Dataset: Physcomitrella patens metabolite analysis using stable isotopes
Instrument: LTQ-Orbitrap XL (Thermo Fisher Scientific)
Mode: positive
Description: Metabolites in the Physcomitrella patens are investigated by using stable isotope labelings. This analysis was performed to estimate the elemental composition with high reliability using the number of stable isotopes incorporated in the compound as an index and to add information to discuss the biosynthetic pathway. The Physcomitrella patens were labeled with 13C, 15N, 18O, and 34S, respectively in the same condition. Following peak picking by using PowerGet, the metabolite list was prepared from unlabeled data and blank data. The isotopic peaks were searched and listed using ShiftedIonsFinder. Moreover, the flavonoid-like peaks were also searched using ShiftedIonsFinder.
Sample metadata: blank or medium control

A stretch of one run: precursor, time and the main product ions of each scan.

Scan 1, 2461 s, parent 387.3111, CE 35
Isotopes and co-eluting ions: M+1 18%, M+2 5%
135.0874 <9999>; 151.1035 <1741>; 119.0474 <1435>; 133.0893 <1267>; 137.1205 <263>

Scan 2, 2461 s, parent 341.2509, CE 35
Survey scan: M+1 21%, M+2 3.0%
323.2719 <9999>; 305.1490 <280>

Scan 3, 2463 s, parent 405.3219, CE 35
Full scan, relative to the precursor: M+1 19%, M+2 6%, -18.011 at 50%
387.2843 <9999>; 341.2144 <8041>; 359.0727 <2433>; 342.2482 <1969>; 355.1345 <812>; 360.0098 <611>; 363.9135 <540>; 343.3711 <418>; 388.3235 <359>; 372.8769 <332>; 363.0597 <322>; 357.1133 <320>; 365.0374 <245>; 385.7058 <244>; 358.2959 <208>

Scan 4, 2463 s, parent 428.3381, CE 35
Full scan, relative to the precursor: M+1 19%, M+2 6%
387.3661 <9999>; 404.4853 <4353>; 405.1786 <1996>; 386.7489 <1835>; 411.2184 <806>; 419.0884 <763>; 381.9489 <751>; 379.1061 <708>; 364.8631 <683>; 270.2002 <668>; 410.1067 <649>; 263.7719 <557>; 139.0304 <532>; 193.0261 <320>; 412.1559 <309>; 384.7359 <307>; 217.8456 <285>; 361.3767 <260>; 393.0389 <217>

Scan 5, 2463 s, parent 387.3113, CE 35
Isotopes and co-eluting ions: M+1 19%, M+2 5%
135.0783 <9999>; 151.0322 <1656>; 119.0686 <1301>; 133.0807 <1206>; 137.1308 <266>

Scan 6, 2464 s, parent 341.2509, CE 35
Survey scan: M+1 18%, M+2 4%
323.2246 <9999>; 247.2458 <402>; 121.1071 <291>; 305.3696 <284>; 109.1372 <208>; 245.2561 <204>

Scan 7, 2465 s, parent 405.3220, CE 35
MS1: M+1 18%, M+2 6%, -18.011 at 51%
387.3338 <9999>; 341.2994 <9106>; 359.0930 <3276>; 386.7248 <2085>; 342.2576 <2055>; 355.0544 <1277>; 360.1581 <641>; 340.6827 <593>; 343.1995 <529>; 372.7892 <472>; 388.3101 <391>; 394.6884 <367>; 385.6642 <309>; 358.1990 <295>; 369.1175 <289>; 362.7990 <279>; 364.0183 <269>; 357.0716 <260>; 351.0814 <244>; 368.3221 <241>

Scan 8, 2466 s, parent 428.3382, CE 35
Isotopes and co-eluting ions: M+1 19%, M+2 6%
387.2827 <9999>; 404.8978 <1789>; 404.2527 <1676>; 382.3590 <1016>; 410.3837 <955>; 403.2254 <576>; 381.0147 <565>; 411.1498 <535>; 364.6792 <473>; 409.6523 <448>; 379.2597 <406>; 353.9550 <342>; 370.7065 <314>; 397.2539 <310>; 393.1915 <290>; 412.9316 <286>; 383.0681 <264>; 300.2786 <246>; 406.6656 <241>; 239.2791 <226>

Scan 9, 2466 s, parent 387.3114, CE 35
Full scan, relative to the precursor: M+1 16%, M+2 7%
135.0642 <9999>; 151.0137 <1687>; 133.1580 <1387>; 119.0875 <1340>; 137.0138 <234>

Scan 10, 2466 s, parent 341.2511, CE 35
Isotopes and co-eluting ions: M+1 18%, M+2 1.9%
323.2459 <9999>; 135.1237 <387>; 305.2478 <288>

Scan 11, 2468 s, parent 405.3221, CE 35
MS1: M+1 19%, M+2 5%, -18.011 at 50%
341.1907 <9999>; 387.2357 <9164>; 359.1346 <3330>; 342.2737 <2217>; 355.2316 <1575>; 386.4187 <1161>; 360.2027 <762>; 388.3565 <701>; 373.0675 <582>; 356.1961 <427>; 368.7780 <325>; 343.2503 <270>; 356.9541 <247>

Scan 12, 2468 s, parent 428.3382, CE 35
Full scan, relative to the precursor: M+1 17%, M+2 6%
387.2996 <9999>; 405.0019 <2614>; 404.3383 <1979>; 410.2178 <1495>; 382.0093 <1339>; 379.1604 <1017>; 397.0851 <1012>; 412.0669 <656>; 390.1625 <604>; 269.1092 <568>; 409.3663 <568>; 411.1567 <488>; 368.8744 <417>; 365.2575 <407>; 419.0562 <380>; 392.0836 <327>; 357.0788 <310>; 382.9873 <295>; 378.1285 <282>; 312.3081 <273>; 337.1618 <267>; 383.9970 <242>; 385.7509 <235>

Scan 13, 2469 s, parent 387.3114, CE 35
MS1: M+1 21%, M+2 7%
135.0506 <9999>; 151.1465 <1784>; 119.0645 <1318>; 133.0623 <1232>; 137.1760 <272>

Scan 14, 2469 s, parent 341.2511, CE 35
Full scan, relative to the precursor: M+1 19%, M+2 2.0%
323.2915 <9999>; 247.2967 <360>; 135.1803 <352>; 121.1293 <325>; 305.2426 <312>; 161.2079 <215>; 217.1263 <200>

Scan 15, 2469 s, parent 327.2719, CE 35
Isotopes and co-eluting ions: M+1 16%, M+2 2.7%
309.1887 <9999>; 227.1368 <713>; 213.1715 <561>; 291.3441 <494>; 281.1678 <385>; 129.1702 <382>; 143.1631 <337>; 111.1391 <262>; 169.0367 <222>; 327.2707 <207>

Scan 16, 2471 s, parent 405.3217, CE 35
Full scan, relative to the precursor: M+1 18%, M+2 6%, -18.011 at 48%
387.1461 <9999>; 341.2344 <8373>; 359.1623 <2668>; 342.2026 <2281>; 355.2009 <1764>; 360.1282 <682>; 388.0678 <604>; 343.3502 <525>; 394.7042 <469>; 357.1298 <460>; 356.1342 <435>; 362.8129 <427>; 383.1725 <337>; 369.0858 <294>; 365.0665 <242>; 337.2824 <240>; 363.9087 <224>; 396.0338 <219>; 385.3462 <206>

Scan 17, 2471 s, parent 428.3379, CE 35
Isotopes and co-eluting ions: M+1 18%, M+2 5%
387.3999 <9999>; 404.7777 <4182>; 386.7387 <2849>; 410.2635 <1892>; 412.4580 <1456>; 269.0457 <931>; 351.0916 <864>; 365.2232 <849>; 370.2928 <773>; 392.4748 <759>; 382.4067 <715>; 397.0638 <710>; 383.2280 <674>; 319.1885 <429>; 305.3758 <419>; 371.2500 <392>; 384.3082 <383>; 400.1620 <358>; 318.3934 <319>; 339.7603 <281>; 363.2363 <276>; 329.4047 <259>; 361.0695 <258>; 393.3738 <257>; 342.9767 <250>; 283.9866 <220>; 170.8795 <220>; 341.0878 <214>; 296.3042 <213>

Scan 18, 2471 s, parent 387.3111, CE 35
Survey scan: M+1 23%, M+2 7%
135.0394 <9999>; 151.1525 <1787>; 119.1309 <1407>; 133.0812 <1326>; 137.1433 <276>

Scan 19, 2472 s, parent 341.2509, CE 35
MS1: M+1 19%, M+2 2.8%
323.2546 <9999>; 135.1256 <285>; 305.3333 <247>; 299.1807 <206>

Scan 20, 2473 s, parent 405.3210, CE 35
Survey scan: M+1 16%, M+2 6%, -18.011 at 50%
387.2433 <9999>; 341.1652 <9120>; 359.1394 <3010>; 342.2372 <2939>; 355.1173 <1836>; 386.2504 <878>; 360.1102 <810>; 372.7668 <613>; 358.4138 <603>; 388.2065 <603>; 363.7732 <545>; 362.6776 <303>; 356.2469 <289>; 357.1137 <283>; 337.0651 <281>; 369.0407 <272>; 365.3011 <261>; 343.2583 <253>

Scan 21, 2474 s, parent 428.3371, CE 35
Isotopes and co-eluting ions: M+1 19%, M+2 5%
387.3322 <9999>; 404.7697 <5654>; 409.6825 <1848>; 392.3390 <1091>; 378.9401 <510>; 324.9328 <485>; 413.0512 <450>; 386.6877 <437>; 411.2437 <386>; 364.4511 <375>; 397.1642 <337>; 382.3692 <320>; 343.2395 <297>; 365.3736 <268>; 399.8856 <267>; 213.0735 <248>; 325.8522 <244>; 373.0839 <243>; 358.2373 <238>; 393.3785 <225>; 341.0888 <214>; 308.0157 <211>; 227.2714 <206>

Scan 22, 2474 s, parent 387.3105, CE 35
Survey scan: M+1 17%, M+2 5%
135.0591 <9999>; 151.0773 <1741>; 119.0414 <1363>; 133.0597 <1175>; 137.1301 <256>

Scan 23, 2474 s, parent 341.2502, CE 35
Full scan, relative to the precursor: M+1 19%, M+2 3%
323.2093 <9999>; 247.3005 <514>; 121.1381 <373>; 217.2100 <206>

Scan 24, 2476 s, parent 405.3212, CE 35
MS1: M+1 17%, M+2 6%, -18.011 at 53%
387.1583 <9999>; 341.2003 <5356>; 359.0878 <1741>; 342.2345 <1181>; 355.1288 <898>; 388.1653 <532>; 360.0975 <384>; 363.6902 <377>; 362.6506 <375>; 343.3580 <329>; 356.2323 <322>; 369.2368 <231>; 357.3201 <220>

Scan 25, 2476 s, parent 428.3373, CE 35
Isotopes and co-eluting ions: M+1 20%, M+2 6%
387.2492 <9999>; 410.3663 <2181>; 379.1562 <1423>; 382.4319 <1300>; 411.3477 <949>; 397.3133 <787>; 418.4965 <699>; 412.3256 <589>; 226.1667 <571>; 384.3968 <418>; 364.6935 <388>; 406.9039 <357>; 374.0884 <350>; 395.9524 <257>; 342.8509 <256>; 228.2137 <254>; 392.8912 <247>; 351.2122 <244>; 276.2012 <227>; 139.1486 <224>; 399.8954 <212>

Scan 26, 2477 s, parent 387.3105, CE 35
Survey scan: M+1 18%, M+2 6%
135.0799 <9999>; 151.0689 <1789>; 119.0688 <1357>; 133.0859 <1234>; 137.0735 <228>

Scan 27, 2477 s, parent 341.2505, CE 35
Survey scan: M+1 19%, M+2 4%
323.2681 <9999>; 121.1541 <360>; 305.2323 <277>; 217.1860 <250>; 149.1485 <244>; 109.1186 <210>; 245.1650 <205>; 161.1769 <200>

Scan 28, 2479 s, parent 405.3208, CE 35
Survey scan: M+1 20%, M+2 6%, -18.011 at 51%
387.1822 <9999>; 341.2283 <5288>; 342.2720 <1434>; 359.1688 <1307>; 354.9800 <683>; 388.3078 <486>; 362.7407 <283>; 360.0972 <252>; 372.8662 <250>; 369.2420 <243>

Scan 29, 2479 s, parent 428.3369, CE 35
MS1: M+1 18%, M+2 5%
387.4104 <9999>; 410.3738 <3481>; 404.8791 <3369>; 419.1035 <1705>; 365.0343 <1556>; 404.2466 <1525>; 393.3769 <1444>; 409.4528 <1033>; 379.1079 <1000>; 259.8612 <984>; 281.7791 <873>; 413.0291 <857>; 218.0533 <552>; 213.0864 <542>; 386.7690 <496>; 375.2235 <463>; 261.8270 <424>; 403.3266 <416>; 341.0734 <394>; 368.2253 <382>; 220.1982 <345>; 313.2349 <340>; 383.1331 <329>; 315.0566 <308>; 382.4110 <285>; 353.0183 <275>; 412.2560 <259>; 390.2211 <245>; 212.1580 <237>; 193.0047 <220>; 188.1517 <210>; 397.0508 <209>

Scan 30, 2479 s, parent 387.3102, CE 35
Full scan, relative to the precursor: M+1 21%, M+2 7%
135.0789 <9999>; 151.0361 <1913>; 119.0350 <1272>; 133.0542 <1193>; 137.1136 <288>

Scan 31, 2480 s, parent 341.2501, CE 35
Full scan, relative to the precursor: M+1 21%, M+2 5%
323.2742 <9999>; 247.2344 <488>; 305.2936 <262>; 217.0590 <215>

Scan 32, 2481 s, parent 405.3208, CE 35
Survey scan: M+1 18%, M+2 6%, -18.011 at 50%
387.2606 <9999>; 341.2670 <7475>; 359.0623 <2654>; 342.2430 <1673>; 355.1588 <1345>; 386.2414 <1114>; 360.0955 <638>; 362.8154 <461>; 388.2306 <397>; 373.2717 <336>; 365.1767 <324>; 343.2563 <284>; 357.1562 <261>; 394.4709 <241>; 323.2822 <240>; 356.3710 <222>; 337.2627 <212>; 389.1491 <203>

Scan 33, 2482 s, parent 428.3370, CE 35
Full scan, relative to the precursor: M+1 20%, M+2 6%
387.1522 <9999>; 404.7529 <7065>; 410.2216 <2217>; 382.2774 <1561>; 412.1422 <814>; 275.3219 <763>; 411.3410 <716>; 365.0770 <708>; 269.1686 <603>; 387.8304 <531>; 402.8071 <432>; 336.4130 <411>; 392.2218 <334>; 412.9026 <319>; 269.8494 <316>; 383.1778 <255>; 315.1433 <248>; 397.0975 <237>; 370.1216 <209>

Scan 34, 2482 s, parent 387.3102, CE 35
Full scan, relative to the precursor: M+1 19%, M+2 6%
135.0680 <9999>; 151.0689 <1572>; 119.1357 <1235>; 133.1722 <1145>; 137.0413 <230>

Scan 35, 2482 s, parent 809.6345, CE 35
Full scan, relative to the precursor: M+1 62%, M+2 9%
750.1994 <9999>; 367.3979 <9467>; 764.0051 <8168>; 359.4011 <5439>; 763.2372 <4980>; 699.6880 <2441>; 358.4350 <1800>; 792.5917 <1712>; 447.5408 <1688>; 396.3671 <1589>; 524.8718 <1291>

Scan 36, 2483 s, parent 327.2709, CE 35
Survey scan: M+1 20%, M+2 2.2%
309.1529 <9999>; 249.2677 <650>; 213.1166 <532>; 291.2778 <345>; 227.0322 <332>; 155.0160 <224>; 169.1266 <218>

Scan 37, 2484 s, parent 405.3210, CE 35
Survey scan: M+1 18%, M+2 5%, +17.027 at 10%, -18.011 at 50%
341.2801 <9999>; 387.3029 <6440>; 359.0028 <3569>; 342.2207 <2893>; 386.6977 <2610>; 355.2183 <1088>; 360.1003 <829>; 388.3214 <523>; 343.2816 <424>; 373.0804 <351>; 365.3279 <290>; 356.0322 <249>; 369.1956 <233>; 337.1828 <200>

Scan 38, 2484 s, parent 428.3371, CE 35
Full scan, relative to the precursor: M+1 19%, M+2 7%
387.2698 <9999>; 404.1270 <3496>; 404.9738 <2790>; 397.2212 <1175>; 382.2520 <1081>; 392.6781 <878>; 383.1450 <348>; 409.2174 <346>; 365.1207 <331>; 304.1655 <310>; 211.0686 <299>; 255.1807 <284>; 378.9237 <250>; 311.2502 <249>; 407.1761 <247>; 349.0920 <242>; 175.0326 <224>

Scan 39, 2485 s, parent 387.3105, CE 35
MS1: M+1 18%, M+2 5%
135.0479 <9999>; 151.0228 <1755>; 119.0846 <1302>; 133.0969 <1238>; 137.0865 <220>

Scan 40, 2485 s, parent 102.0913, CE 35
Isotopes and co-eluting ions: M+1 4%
60.1413 <9999>; 81.6446 <9184>; 74.1352 <1922>; 90.3517 <1909>; 85.1243 <576>; 89.6759 <552>; 61.2478 <227>; 83.8495 <208>
